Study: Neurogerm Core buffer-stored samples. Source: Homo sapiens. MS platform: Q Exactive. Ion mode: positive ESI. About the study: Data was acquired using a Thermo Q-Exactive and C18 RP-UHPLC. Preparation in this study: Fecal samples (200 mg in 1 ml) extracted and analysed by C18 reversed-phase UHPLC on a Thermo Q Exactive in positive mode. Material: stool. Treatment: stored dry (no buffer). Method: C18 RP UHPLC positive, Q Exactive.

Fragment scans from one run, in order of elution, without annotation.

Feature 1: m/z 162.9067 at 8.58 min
72.0967 19
93.0769 18
105.0334 94
139.9879 100
140.8864 18
151.9572 20

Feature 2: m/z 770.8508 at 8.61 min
90.9766 45
158.9641 57
226.9515 100
294.9368 4
362.9263 17
430.9134 6

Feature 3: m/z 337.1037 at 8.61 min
64.9778 5
76.0406 4
80.9482 5
90.9766 36
103.9511 4
158.9639 21
184.8883 50
200.8630 8
290.3211 5
319.1673 6
328.8911 5
337.1044 100

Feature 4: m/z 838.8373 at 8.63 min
90.9766 42
158.9640 58
226.9514 100
294.9388 3
362.9259 16
430.9138 11

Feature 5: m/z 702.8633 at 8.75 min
90.9766 46
158.9641 52
226.9516 100
294.9384 4
362.9269 15

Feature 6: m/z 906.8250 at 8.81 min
90.9766 47
158.9641 49
226.9517 100
294.9379 2
362.9267 13
430.9147 13

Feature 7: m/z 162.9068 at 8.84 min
122.0716 13
139.9878 100

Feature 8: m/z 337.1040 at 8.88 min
64.9779 6
82.9453 7
90.9768 61
136.0907 6
158.9641 38
184.8887 72
200.8611 7
296.1500 11
337.1043 100

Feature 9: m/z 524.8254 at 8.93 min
184.8889 100
252.8760 80
253.8765 3
302.9851 2
320.8632 47
321.8674 2
388.8504 4

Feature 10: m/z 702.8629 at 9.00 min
90.9766 48
158.9642 62
226.9516 100
294.9386 4
362.9268 16
430.9122 3

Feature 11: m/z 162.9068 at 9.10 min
123.0787 9
139.9877 100

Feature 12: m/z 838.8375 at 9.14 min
90.9766 37
158.9641 57
226.9517 100
362.9262 22
430.9117 10
